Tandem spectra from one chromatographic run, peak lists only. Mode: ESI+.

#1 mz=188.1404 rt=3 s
[55.9348, 3 | 86.0600, 20 | 103.9555, 4 | 113.9637, 5 | 118.9496, 3 | 120.9652, 3 | 121.9660, 40 | 122.9613, 16 | 123.9455, 3 | 124.9597, 7 | 131.9742, 3 | 137.9887, 2 | 144.9822, 6 | 154.9108, 3 | 164.9437, 3 | 164.9831, 100 | 165.9855, 6 | 166.9835, 53]

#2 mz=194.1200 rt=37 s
[72.9373, 9 | 89.0596, 15 | 108.9612, 9 | 109.9586, 50 | 111.9694, 6 | 113.9637, 100 | 125.9643, 7 | 131.9518, 6 | 131.9743, 52 | 135.0441, 13 | 141.9721, 10 | 149.9615, 13 | 153.9483, 12 | 170.9729, 18 | 171.9612, 12 | 172.9774, 12 | 188.9245, 6 | 194.1174, 29]

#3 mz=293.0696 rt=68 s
[113.9647, 1 | 207.9873, 1 | 208.9837, 8 | 212.0836, 2 | 214.8977, 2 | 221.1194, 2 | 229.1104, 1 | 232.9070, 1 | 242.8943, 5 | 243.8945, 4 | 251.9766, 7 | 252.9732, 16 | 253.9176, 1 | 269.0600, 1 | 270.8865, 3 | 271.8485, 1 | 272.0978, 1 | 293.0693, 100]

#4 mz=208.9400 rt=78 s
[60.0814, 6 | 84.9596, 92 | 102.9702, 24 | 120.9821, 11 | 125.9877, 17 | 143.9969, 60 | 151.0407, 12 | 167.9794, 15 | 174.9875, 20 | 184.9227, 5 | 184.9692, 100 | 185.9300, 16 | 185.9728, 12 | 186.9196, 26 | 186.9380, 12 | 186.9652, 56 | 192.1041, 11 | 203.9384, 59]

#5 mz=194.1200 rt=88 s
[72.9372, 10 | 89.0597, 8 | 108.9610, 6 | 109.9586, 38 | 111.9683, 5 | 113.9636, 100 | 119.9508, 4 | 125.9646, 5 | 131.9519, 4 | 131.9743, 54 | 135.0440, 13 | 141.9704, 7 | 149.9614, 10 | 153.9483, 10 | 170.9731, 10 | 171.9587, 7 | 172.9771, 9 | 194.1174, 25]

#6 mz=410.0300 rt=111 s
[55.0216, 4 | 133.9830, 6 | 168.9327, 5 | 203.0139, 9 | 264.0226, 8 | 295.0654, 7 | 297.0612, 7 | 298.3295, 5 | 305.0451, 100 | 306.0496, 7 | 307.0482, 34 | 333.7532, 5 | 338.6799, 7 | 361.0236, 8 | 369.0070, 79 | 370.0170, 21 | 371.0065, 41]

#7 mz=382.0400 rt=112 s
[198.1021, 4 | 202.0038, 6 | 203.0114, 13 | 213.1134, 9 | 214.1214, 45 | 215.1249, 5 | 277.0502, 69 | 278.0559, 13 | 279.0484, 27 | 295.0605, 90 | 296.0637, 16 | 297.0589, 36 | 341.0126, 68 | 342.0148, 13 | 343.0107, 29 | 359.0231, 100 | 360.0255, 18 | 361.0211, 43]

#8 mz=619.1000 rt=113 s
[198.1059, 3 | 202.0038, 4 | 203.0116, 6 | 213.1134, 5 | 214.1214, 28 | 277.0226, 4 | 277.0500, 59 | 278.0557, 7 | 279.0486, 17 | 295.0606, 72 | 296.0638, 11 | 297.0587, 24 | 341.0125, 67 | 342.0159, 11 | 343.0105, 21 | 359.0231, 100 | 360.0254, 14 | 361.0214, 36]

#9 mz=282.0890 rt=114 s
[68.0498, 4 | 92.0493, 8 | 108.0443, 30 | 109.0477, 9 | 110.0599, 3 | 122.0713, 5 | 124.0870, 65 | 125.0906, 16 | 156.0111, 3 | 157.0148, 6 | 158.0066, 41 | 159.0103, 8 | 204.0439, 6 | 205.0469, 13 | 206.0389, 100 | 207.0426, 22 | 213.1134, 7 | 282.0894, 36]

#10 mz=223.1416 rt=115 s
[72.9373, 12 | 90.9476, 6 | 113.9637, 88 | 131.9743, 36 | 137.9642, 3 | 141.9587, 88 | 142.9604, 3 | 155.9747, 17 | 156.9842, 5 | 159.9691, 100 | 160.9717, 5 | 176.9808, 7 | 177.9563, 10 | 177.9794, 3 | 182.9855, 4 | 199.9970, 9 | 200.9725, 15 | 223.1414, 19]

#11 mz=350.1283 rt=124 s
[60.0452, 4 | 106.0662, 5 | 108.0455, 5 | 120.0457, 4 | 124.0410, 4 | 124.0884, 5 | 132.0565, 1 | 156.0125, 3 | 168.0116, 12 | 193.1416, 2 | 197.0971, 2 | 204.0439, 17 | 227.1293, 17 | 228.1341, 2 | 279.0949, 5 | 291.0608, 4 | 291.0904, 100 | 292.0930, 17]

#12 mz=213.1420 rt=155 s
[88.0757, 28 | 90.9484, 10 | 113.9643, 5 | 129.0495, 8 | 131.9298, 34 | 145.0449, 10 | 148.9790, 11 | 149.9404, 100 | 149.9628, 36 | 164.9853, 8 | 167.9510, 5 | 167.9713, 16 | 172.9575, 8 | 172.9767, 27 | 173.0032, 8 | 190.9881, 17 | 195.1347, 8 | 213.1416, 38]

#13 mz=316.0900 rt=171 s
[123.1183, 15 | 143.0954, 4 | 148.9787, 20 | 202.1094, 5 | 208.9821, 6 | 212.9278, 4 | 222.9961, 6 | 252.8972, 7 | 253.8825, 6 | 270.8617, 7 | 270.9078, 4 | 275.0674, 16 | 277.0656, 6 | 293.0732, 100 | 294.0806, 14 | 294.8706, 5 | 295.0712, 37 | 316.0945, 17]

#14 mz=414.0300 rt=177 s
[172.0869, 21 | 204.1130, 23 | 235.0007, 11 | 236.9987, 5 | 246.1098, 6 | 252.0191, 10 | 309.0396, 37 | 311.0387, 15 | 312.0255, 5 | 327.0505, 71 | 328.0533, 12 | 329.0489, 32 | 373.0022, 100 | 374.0052, 20 | 375.0005, 48 | 391.0129, 64 | 392.0154, 15 | 393.0109, 33]

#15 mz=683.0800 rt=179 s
[91.0573, 7 | 172.0870, 9 | 204.1131, 11 | 252.0191, 5 | 309.0395, 28 | 311.0374, 9 | 327.0506, 50 | 328.0531, 6 | 329.0490, 17 | 359.0281, 8 | 372.9574, 5 | 373.0023, 100 | 374.0050, 18 | 375.0009, 36 | 391.0129, 60 | 392.0157, 11 | 393.0115, 19 | 414.0359, 5]

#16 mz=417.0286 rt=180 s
[84.9605, 11 | 172.0889, 20 | 192.9138, 13 | 204.1162, 19 | 220.9083, 12 | 237.0025, 12 | 248.9001, 37 | 266.9117, 22 | 311.0383, 34 | 312.0461, 16 | 329.0489, 76 | 330.0525, 21 | 347.8597, 8 | 374.9996, 100 | 376.0037, 39 | 377.0061, 17 | 393.0114, 69 | 394.0123, 24]

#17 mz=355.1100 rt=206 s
[168.9217, 24 | 171.1271, 7 | 186.9319, 7 | 200.0838, 6 | 243.0903, 8 | 244.0983, 16 | 257.1053, 8 | 259.1182, 75 | 260.1260, 7 | 301.8504, 6 | 303.8656, 7 | 305.0693, 100 | 306.0758, 16 | 308.9032, 15 | 313.8459, 46 | 315.8478, 7 | 323.0833, 8 | 331.8627, 28]

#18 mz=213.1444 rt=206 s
[88.0756, 24 | 90.9041, 10 | 90.9475, 13 | 113.9649, 7 | 127.9710, 7 | 129.0493, 7 | 131.9299, 36 | 145.0446, 11 | 148.9785, 13 | 149.9404, 100 | 149.9628, 41 | 164.9855, 7 | 167.9715, 20 | 172.9583, 9 | 172.9769, 24 | 173.0027, 7 | 190.9883, 10 | 213.1433, 68]

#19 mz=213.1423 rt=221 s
[72.9378, 7 | 88.0756, 22 | 90.9040, 9 | 90.9475, 21 | 113.9648, 8 | 131.9297, 38 | 131.9758, 9 | 145.0445, 8 | 148.9700, 7 | 148.9787, 9 | 149.9404, 100 | 149.9627, 49 | 150.9655, 11 | 167.9714, 30 | 172.9583, 8 | 172.9767, 26 | 190.9874, 13 | 213.1418, 41]

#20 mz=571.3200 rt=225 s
[71.8917, 5 | 81.0702, 9 | 123.1182, 20 | 145.0507, 12 | 202.1076, 100 | 203.1138, 6 | 380.2097, 6 | 534.3989, 6]

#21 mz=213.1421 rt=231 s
[88.0756, 20 | 90.9042, 8 | 90.9485, 18 | 129.0495, 9 | 131.9298, 42 | 131.9758, 8 | 145.0427, 12 | 148.9700, 7 | 148.9792, 11 | 149.9404, 100 | 149.9628, 56 | 150.9673, 8 | 167.9714, 26 | 172.9586, 8 | 172.9769, 29 | 190.9903, 12 | 195.1342, 9 | 213.1416, 36]

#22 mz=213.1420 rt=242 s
[88.0756, 26 | 90.9040, 9 | 90.9476, 19 | 113.9650, 8 | 127.9707, 9 | 131.9298, 32 | 131.9759, 9 | 145.0446, 11 | 148.9702, 15 | 148.9791, 8 | 149.9405, 100 | 149.9628, 62 | 150.9653, 15 | 167.9713, 34 | 172.9589, 8 | 172.9769, 36 | 190.9902, 13 | 213.1444, 43]

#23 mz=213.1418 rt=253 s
[72.9379, 7 | 88.0757, 24 | 90.9040, 8 | 90.9476, 20 | 113.9636, 9 | 129.0490, 7 | 131.9298, 45 | 145.0427, 11 | 148.9702, 16 | 148.9802, 11 | 149.9405, 100 | 149.9628, 60 | 150.9676, 12 | 167.9714, 35 | 172.9562, 9 | 172.9769, 30 | 190.9906, 12 | 213.1421, 39]

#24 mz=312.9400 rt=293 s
[73.0290, 5 | 84.9595, 18 | 174.9018, 8 | 192.9138, 28 | 210.9235, 9 | 220.9088, 21 | 238.9194, 11 | 248.8766, 5 | 248.8999, 57 | 254.9514, 4 | 261.8797, 14 | 263.8719, 15 | 266.9103, 36 | 268.0699, 7 | 268.0959, 100 | 286.1065, 52 | 289.8735, 10 | 291.8694, 5]

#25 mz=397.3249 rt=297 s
[69.0433, 3 | 69.0473, 1 | 145.0408, 3 | 321.3250, 2 | 379.3134, 100 | 380.3159, 36 | 381.3140, 5 | 397.3242, 32]

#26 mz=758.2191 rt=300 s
[69.9924, 5 | 86.0969, 10 | 91.0579, 38 | 149.0464, 12 | 155.2001, 6 | 167.0576, 31 | 184.0734, 100 | 225.0457, 9 | 239.0979, 13 | 264.9747, 6 | 285.0124, 7 | 299.0605, 47 | 342.8831, 6 | 359.0302, 10 | 740.1353, 7]

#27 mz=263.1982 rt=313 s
[50.0509, 32 | 57.0706, 41 | 67.0550, 38 | 69.0705, 42 | 71.0861, 77 | 75.0113, 34 | 81.0702, 100 | 93.0706, 35 | 95.0859, 81 | 96.9713, 35 | 107.0861, 39 | 109.1017, 53 | 121.1020, 61 | 126.0835, 41 | 163.2121, 38 | 208.0161, 40 | 225.0456, 43]

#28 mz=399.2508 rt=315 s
[55.0547, 30 | 57.0703, 72 | 59.0499, 8 | 71.0861, 8 | 83.0855, 33 | 85.1019, 6 | 86.0962, 10 | 98.9840, 19 | 101.0960, 48 | 124.9997, 10 | 143.0107, 16 | 184.0734, 64 | 199.0730, 100 | 200.0790, 7 | 250.2560, 6 | 264.2675, 18 | 299.1608, 35 | 300.1689, 7]

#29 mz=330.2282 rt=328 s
[124.0868, 6 | 137.0102, 3 | 153.0033, 13 | 155.0190, 18 | 156.0211, 2 | 165.1134, 4 | 170.9935, 3 | 171.0138, 100 | 172.0162, 11 | 173.0135, 4 | 207.1237, 7 | 221.1021, 6 | 223.1180, 9 | 239.1125, 35 | 240.1173, 7 | 289.2053, 2 | 307.2108, 21 | 308.2130, 6]

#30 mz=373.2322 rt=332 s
[90.9765, 92 | 121.9671, 1 | 123.9657, 3 | 146.9818, 1 | 327.2262, 100 | 328.2295, 25 | 329.2475, 4 | 373.2327, 23]

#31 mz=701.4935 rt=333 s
[89.0603, 2 | 90.9765, 58 | 184.0736, 6 | 327.1717, 3 | 327.2261, 86 | 328.2293, 20 | 329.2367, 2 | 351.2542, 1 | 373.1661, 3 | 373.2321, 100 | 374.2356, 23 | 375.2439, 3]

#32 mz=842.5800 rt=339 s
[57.9104, 2 | 62.0193, 3 | 62.0725, 2 | 73.0291, 3 | 86.0971, 5 | 87.0446, 5 | 89.0607, 14 | 99.0452, 5 | 133.0873, 5 | 162.1503, 3 | 174.1778, 2 | 184.0737, 28 | 283.2625, 100 | 284.2721, 15]

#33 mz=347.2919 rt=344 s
[57.0706, 6 | 61.9298, 3 | 71.0863, 4 | 81.0144, 4 | 83.0864, 4 | 90.9772, 5 | 174.1297, 4 | 302.2505, 8 | 337.2228, 4 | 347.2917, 100]

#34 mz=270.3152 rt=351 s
[55.0550, 5 | 57.0703, 100 | 67.0550, 5 | 69.0704, 7 | 71.0857, 61 | 83.0861, 6 | 85.1013, 48 | 90.9774, 7 | 184.8894, 39 | 200.1157, 5 | 254.2506, 11]

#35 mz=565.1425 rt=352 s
[50.9962, 2 | 89.0601, 4 | 90.9766, 100 | 113.9791, 2 | 158.9638, 38 | 226.9512, 30 | 282.2822, 4 | 294.9429, 3 | 310.3147, 10 | 311.2946, 3 | 329.2417, 52 | 330.2513, 12 | 346.2071, 2 | 384.4729, 2 | 402.4806, 2 | 429.1754, 4 | 446.6894, 2]

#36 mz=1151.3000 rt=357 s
[73.0470, 21 | 91.0572, 100 | 92.0574, 10 | 93.0548, 7 | 167.0554, 24 | 225.0449, 11 | 285.0138, 16 | 287.0111, 13 | 299.0616, 23 | 300.0661, 12 | 301.0639, 22 | 355.0706, 21 | 356.0736, 10 | 357.0746, 27 | 358.0727, 6 | 359.0345, 12 | 360.0343, 14 | 361.0322, 16]

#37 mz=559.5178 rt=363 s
[50.0687, 2 | 58.9258, 2 | 90.9774, 13 | 118.9277, 3 | 158.9653, 3 | 172.8275, 3 | 239.9570, 3 | 444.1147, 4 | 559.5158, 100]

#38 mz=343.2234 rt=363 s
[80.9486, 7 | 89.0596, 71 | 90.9764, 33 | 105.0347, 5 | 107.9668, 58 | 120.1356, 4 | 133.0858, 35 | 177.1143, 6 | 254.1696, 5 | 299.1997, 11 | 327.2051, 17 | 343.2212, 100]

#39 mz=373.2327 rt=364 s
[73.0290, 3 | 76.9849, 3 | 90.9766, 100 | 118.9728, 5 | 158.9651, 5 | 166.1013, 3 | 170.9658, 5 | 281.2864, 3 | 327.2267, 100 | 328.2342, 22]

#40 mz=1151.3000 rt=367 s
[73.0470, 34 | 91.0573, 100 | 93.0548, 13 | 167.0553, 33 | 239.0983, 8 | 285.0090, 23 | 286.0135, 15 | 287.0110, 17 | 299.0616, 31 | 300.0664, 18 | 301.0632, 23 | 355.0710, 39 | 356.0763, 22 | 357.0678, 29 | 358.0744, 15 | 359.0335, 19 | 360.0356, 16 | 361.0336, 18]

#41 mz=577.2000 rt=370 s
[89.0600, 9 | 90.9766, 87 | 206.0252, 8 | 239.0341, 8 | 313.7924, 8 | 327.2254, 73 | 328.2325, 10 | 352.1557, 7 | 373.2325, 100 | 374.2401, 14]

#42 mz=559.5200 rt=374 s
[54.9418, 2 | 57.0637, 2 | 73.0291, 3 | 82.9454, 5 | 90.9771, 5 | 133.0867, 4 | 170.0847, 3 | 366.4034, 3 | 559.5167, 100]

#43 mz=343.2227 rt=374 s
[56.0711, 3 | 62.9824, 4 | 69.0632, 4 | 80.9483, 9 | 89.0605, 37 | 90.9766, 35 | 107.9668, 51 | 133.0860, 34 | 163.0773, 6 | 175.9560, 5 | 228.1409, 5 | 245.1136, 5 | 299.2007, 16 | 327.2055, 18 | 343.2217, 100]

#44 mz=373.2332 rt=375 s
[80.9483, 2 | 90.9765, 100 | 158.9650, 2 | 170.9658, 3 | 221.9094, 2 | 283.7690, 2 | 327.2260, 98 | 328.2297, 27 | 373.2359, 29]

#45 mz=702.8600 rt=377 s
[59.0496, 5 | 90.9765, 100 | 91.0577, 5 | 119.9716, 5 | 131.1600, 5 | 158.9640, 89 | 226.9512, 82 | 238.0472, 5 | 268.1474, 5 | 294.9396, 8 | 355.0735, 7 | 392.1139, 5 | 648.4045, 6 | 699.0106, 6]

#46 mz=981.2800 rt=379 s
[59.0611, 13 | 73.0470, 28 | 91.0572, 97 | 149.0467, 21 | 167.0553, 70 | 225.0426, 46 | 239.0948, 65 | 240.0992, 13 | 281.0548, 14 | 285.0132, 16 | 299.0605, 100 | 300.0666, 30 | 301.0629, 15 | 355.0695, 38 | 356.0773, 14 | 359.0266, 49 | 360.0344, 17 | 429.0958, 17]

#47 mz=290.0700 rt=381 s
[71.0860, 5 | 80.9485, 4 | 89.0602, 4 | 90.9769, 4 | 108.0405, 4 | 122.8991, 4 | 125.9986, 6 | 139.9237, 5 | 150.9937, 5 | 163.0194, 15 | 166.9720, 5 | 166.9925, 4 | 181.9509, 5 | 250.1844, 4 | 265.0428, 35 | 267.0587, 100 | 268.0637, 17 | 269.0566, 57]

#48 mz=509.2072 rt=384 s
[57.9603, 4 | 71.0862, 5 | 89.0605, 11 | 90.9766, 99 | 120.9989, 5 | 158.9653, 6 | 159.1515, 5 | 238.9519, 5 | 290.7816, 5 | 327.2261, 100 | 328.2358, 26 | 373.2322, 87 | 374.2423, 32 | 484.2543, 5]

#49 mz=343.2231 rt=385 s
[62.9827, 4 | 86.8626, 4 | 89.0595, 29 | 90.9765, 22 | 91.0101, 3 | 96.1209, 3 | 107.9666, 33 | 133.0869, 12 | 200.0212, 3 | 228.0501, 3 | 299.2002, 18 | 343.2216, 100]

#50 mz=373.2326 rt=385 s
[62.9823, 2 | 90.9765, 100 | 103.1002, 2 | 158.9656, 4 | 170.9655, 4 | 189.8196, 2 | 327.2264, 87 | 328.2354, 26 | 329.2427, 2 | 373.2350, 19]

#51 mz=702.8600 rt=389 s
[59.0500, 4 | 89.0607, 6 | 90.9765, 100 | 91.0577, 5 | 104.1187, 5 | 158.9639, 92 | 164.9598, 4 | 185.8852, 4 | 226.9509, 90 | 294.9407, 9 | 448.0240, 5 | 514.0231, 4]

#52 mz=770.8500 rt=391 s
[57.0708, 4 | 59.0497, 11 | 83.1023, 5 | 90.9765, 78 | 158.9638, 78 | 210.8914, 6 | 226.9514, 100 | 294.9429, 26 | 362.9287, 7 | 567.7792, 6 | 638.9254, 6 | 738.6258, 6]

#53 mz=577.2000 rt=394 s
[66.9246, 5 | 66.9748, 6 | 73.0290, 12 | 73.1063, 6 | 90.9766, 93 | 101.9276, 6 | 159.9368, 7 | 203.8417, 7 | 234.0861, 6 | 298.7809, 7 | 301.9200, 6 | 327.2265, 93 | 328.2337, 11 | 343.2265, 7 | 368.6588, 8 | 373.2333, 100 | 374.2429, 31]

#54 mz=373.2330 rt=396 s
[58.9480, 2 | 59.0499, 2 | 62.9825, 3 | 80.9542, 2 | 90.9766, 100 | 94.0801, 2 | 158.9971, 2 | 327.2264, 94 | 328.2301, 27 | 373.2365, 20]

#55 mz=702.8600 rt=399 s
[59.0499, 2 | 90.9766, 96 | 129.9376, 3 | 158.9639, 77 | 194.2112, 3 | 226.9309, 6 | 226.9515, 100 | 227.9571, 5 | 257.8024, 3 | 294.9430, 16 | 373.2411, 4]

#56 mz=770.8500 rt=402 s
[90.9765, 77 | 98.9024, 4 | 102.0391, 4 | 111.0650, 4 | 158.9640, 81 | 197.8031, 4 | 226.9514, 100 | 276.1605, 4 | 294.9432, 21 | 357.0398, 4 | 362.9311, 9]

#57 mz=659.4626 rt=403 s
[51.0632, 5 | 54.0529, 7 | 57.0703, 5 | 71.0861, 7 | 89.0603, 13 | 113.1336, 7 | 184.9813, 9 | 252.9704, 10 | 659.4641, 100]

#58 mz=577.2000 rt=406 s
[73.0286, 7 | 90.9765, 70 | 158.9656, 6 | 327.2266, 94 | 328.2321, 11 | 373.2320, 100 | 374.2405, 22]

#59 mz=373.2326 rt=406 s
[52.9682, 2 | 57.0557, 2 | 62.9823, 3 | 89.0604, 2 | 90.9765, 100 | 137.1079, 2 | 146.9627, 2 | 154.9855, 2 | 170.9653, 4 | 210.8122, 2 | 277.7979, 2 | 296.2154, 2 | 327.2262, 93 | 328.2359, 18 | 373.2358, 16]

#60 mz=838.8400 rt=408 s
[54.0309, 4 | 73.0289, 11 | 87.0162, 5 | 90.9765, 79 | 113.0849, 5 | 158.9637, 72 | 226.9512, 100 | 245.2209, 6 | 276.8869, 6 | 291.2010, 6 | 294.9403, 8 | 362.9325, 8 | 430.9185, 6 | 736.1832, 7 | 761.2877, 8 | 770.3057, 6]

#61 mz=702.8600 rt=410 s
[63.9491, 2 | 67.0924, 2 | 85.1022, 2 | 90.9766, 100 | 158.9640, 100 | 159.9700, 3 | 217.8021, 2 | 226.9307, 5 | 226.9513, 100 | 227.9580, 4 | 294.9377, 23 | 303.1934, 2 | 343.2199, 2 | 362.9313, 5 | 432.4096, 3 | 626.5781, 3]

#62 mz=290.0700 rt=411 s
[81.0709, 3 | 89.0602, 4 | 90.9774, 5 | 125.9985, 6 | 127.9966, 4 | 150.9941, 6 | 151.1244, 7 | 163.0195, 5 | 166.9720, 7 | 173.1342, 4 | 222.0039, 5 | 234.7919, 4 | 265.0466, 19 | 266.0484, 4 | 267.0591, 100 | 268.0656, 15 | 269.0569, 35 | 290.0742, 26]

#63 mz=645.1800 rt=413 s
[56.0351, 7 | 90.9766, 68 | 324.9090, 9 | 327.2274, 87 | 328.2356, 15 | 373.2328, 100 | 374.2416, 35 | 617.3826, 8]

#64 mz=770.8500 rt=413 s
[80.8946, 3 | 90.9766, 79 | 158.9640, 68 | 226.9305, 5 | 226.9512, 100 | 294.9436, 14 | 362.9312, 5 | 432.7047, 3]

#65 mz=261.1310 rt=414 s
[54.0517, 3 | 69.9136, 3 | 90.9772, 8 | 107.9676, 5 | 152.1773, 4 | 173.0565, 4 | 179.0828, 4 | 261.1305, 100]

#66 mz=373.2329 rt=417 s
[62.9823, 2 | 90.9765, 100 | 158.9646, 2 | 170.9659, 5 | 191.0611, 2 | 238.9563, 3 | 255.0603, 2 | 327.2261, 98 | 328.2295, 22 | 329.2473, 2]

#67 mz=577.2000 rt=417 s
[90.9765, 91 | 158.9659, 10 | 327.2263, 96 | 328.2342, 11 | 373.2318, 100 | 374.2435, 36 | 395.3026, 7 | 404.9120, 6 | 499.4540, 7]

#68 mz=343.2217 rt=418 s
[59.0916, 3 | 89.0596, 30 | 90.9764, 29 | 91.0633, 4 | 105.0346, 7 | 107.9614, 3 | 107.9680, 19 | 133.0878, 23 | 150.0972, 4 | 163.0775, 8 | 193.9106, 4 | 299.2001, 23 | 327.2060, 5 | 343.2210, 100]

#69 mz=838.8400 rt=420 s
[57.0705, 3 | 73.0289, 13 | 83.9413, 3 | 90.9765, 61 | 95.0857, 4 | 106.0625, 3 | 158.9641, 73 | 226.9308, 6 | 226.9512, 100 | 294.9429, 16 | 302.9704, 5 | 362.9283, 5]

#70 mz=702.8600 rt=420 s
[56.0533, 2 | 90.9765, 100 | 117.0915, 2 | 158.9639, 88 | 200.7873, 2 | 226.9514, 99 | 233.0299, 2 | 294.9429, 12 | 362.9327, 8 | 458.0409, 2 | 547.0518, 2]

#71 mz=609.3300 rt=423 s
[73.0477, 29 | 90.9771, 11 | 91.0573, 83 | 135.0043, 33 | 149.0473, 11 | 167.0576, 29 | 184.9822, 10 | 203.0677, 9 | 221.0857, 14 | 225.0459, 8 | 239.0944, 52 | 270.9803, 7 | 283.2655, 10 | 285.0104, 44 | 299.0600, 54 | 355.0702, 100 | 356.0768, 9 | 419.0004, 10]

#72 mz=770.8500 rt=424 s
[90.9765, 95 | 111.0664, 3 | 139.8352, 3 | 158.9639, 93 | 191.0125, 3 | 226.9310, 6 | 226.9511, 100 | 276.7244, 3 | 288.2646, 3 | 294.9427, 19 | 300.9231, 4 | 362.9309, 4 | 576.2406, 3 | 704.3042, 4]

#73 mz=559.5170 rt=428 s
[82.9454, 6 | 88.0266, 4 | 90.9774, 29 | 99.1155, 5 | 150.9990, 8 | 159.9294, 5 | 211.2174, 5 | 218.9227, 5 | 300.1607, 5 | 559.5159, 100]

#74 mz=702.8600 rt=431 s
[89.0605, 3 | 90.9765, 100 | 158.9639, 84 | 217.8076, 2 | 226.9311, 6 | 226.9512, 97 | 294.9384, 19 | 303.3017, 2 | 317.1371, 2 | 331.0536, 2 | 362.9288, 5 | 373.2375, 2 | 391.1516, 2 | 501.0854, 2 | 524.1292, 2]

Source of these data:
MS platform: Q Exactive
Run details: method: C18 RP-UHPLC, positive mode, Q Exactive; run type: blank
Project: ONR HumanStudy
